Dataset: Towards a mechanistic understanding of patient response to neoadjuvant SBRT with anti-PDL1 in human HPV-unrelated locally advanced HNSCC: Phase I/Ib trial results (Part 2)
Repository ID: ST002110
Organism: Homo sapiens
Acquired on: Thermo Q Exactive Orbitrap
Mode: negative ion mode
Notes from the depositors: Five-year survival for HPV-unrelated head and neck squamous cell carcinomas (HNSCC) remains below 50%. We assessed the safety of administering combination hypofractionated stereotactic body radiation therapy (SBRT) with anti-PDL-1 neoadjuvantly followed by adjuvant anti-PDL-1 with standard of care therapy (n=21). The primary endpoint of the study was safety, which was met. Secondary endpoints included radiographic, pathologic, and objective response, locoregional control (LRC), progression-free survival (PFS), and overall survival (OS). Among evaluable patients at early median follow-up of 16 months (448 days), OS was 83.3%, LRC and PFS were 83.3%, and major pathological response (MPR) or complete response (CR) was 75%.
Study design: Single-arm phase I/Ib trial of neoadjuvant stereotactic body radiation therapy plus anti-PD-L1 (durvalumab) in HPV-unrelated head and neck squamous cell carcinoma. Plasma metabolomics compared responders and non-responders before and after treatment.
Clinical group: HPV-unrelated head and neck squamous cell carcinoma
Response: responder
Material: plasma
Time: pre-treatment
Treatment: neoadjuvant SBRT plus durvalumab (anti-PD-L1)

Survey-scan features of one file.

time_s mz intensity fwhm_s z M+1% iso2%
282 68.994 6.2e3 5 - - -
282 129.988 4.7e3 4 - - -
282 154.050 4.2e3 5 - - -
282 182.861 6.1e3 26 - - -
282 293.943 6.0e3 20 - - -
282 125.928 6.0e3 28 - - -
282 214.851 5.4e3 8 - - -
282 180.077 5.2e3 13 - - -
282 144.029 5.0e3 6 - - -
282 107.037 4.6e3 8 - - -
282 248.978 4.5e3 3 - - -
282 259.007 4.4e3 3 - - -
282 145.923 4.4e3 5 - - -
283 139.039 4.8e3 2 - - -
284 115.002 6.9e3 8 - - -
284 213.149 6.1e3 7 - - -
284 137.071 5.2e3 3 - - -
284 149.054 5.2e3 11 - - -
284 105.029 5.1e3 14 - - -
284 158.046 4.8e3 8 - - -
284 131.035 1.4e4 6 - - -
284 162.019 6.8e3 15 - - -
284 353.010 4.9e3 8 - - -
284 344.998 4.6e3 5 - - -
284 112.022 4.3e3 5 - - -
285 130.956 5.9e3 3 - - -
285 125.023 5.1e3 3 - - -
285 193.854 5.0e3 4 - - -
285 442.016 4.9e3 7 - - -
285 156.056 4.7e3 9 - - -
285 166.993 4.3e3 7 - - -
285 131.045 1.0e4 11 - - -
286 193.926 7.1e3 5 - - -
286 290.775 6.2e3 3 - - -
286 128.070 6.1e3 9 - - -
286 153.091 5.2e3 5 - - -
286 201.077 4.5e3 5 - - -
288 118.941 6.4e3 26 - - -
288 190.954 5.4e3 5 - - -
288 117.020 6.5e3 4 - - -
289 216.900 7.7e3 3 - - -
289 194.853 4.5e3 4 - - -
289 125.928 4.5e3 2 - - -
289 68.994 4.4e3 6 - - -
290 209.067 5.9e3 6 - - -
290 126.864 5.7e3 10 - - -
290 145.024 5.6e3 8 - - -
290 133.998 5.0e3 5 - - -
290 178.902 3.6e3 4 - - -
291 131.035 1.5e4 5 - - -
291 213.149 5.3e3 4 - - -
291 137.071 4.7e3 4 - - -
292 158.046 5.0e3 6 - - -
292 248.978 4.8e3 7 - - -
293 243.909 5.8e3 10 - - -
293 183.933 5.4e3 5 - - -
293 130.058 4.6e3 4 - - -
294 208.848 5.6e3 3 - - -
294 186.887 5.3e3 5 - - -
294 93.000 4.9e3 11 - - -
294 203.056 4.9e3 5 - - -
294 193.854 4.6e3 8 - - -
294 153.041 4.6e3 3 - - -
294 199.921 4.5e3 6 - - -
294 164.888 4.1e3 3 - - -
294 142.995 4.4e3 6 - - -
294 140.070 4.2e3 5 - - -
294 102.008 4.0e3 5 - - -
294 183.066 3.8e3 8 - - -
295 232.921 5.6e3 6 - - -
295 200.858 4.8e3 7 - - -
295 152.034 4.6e3 6 - - -
295 131.035 1.7e4 6 - - -
295 143.914 4.3e3 7 - - -
297 128.009 5.3e3 21 - - -
297 105.029 4.1e3 2 - - -
299 172.105 3.5e3 3 - - -
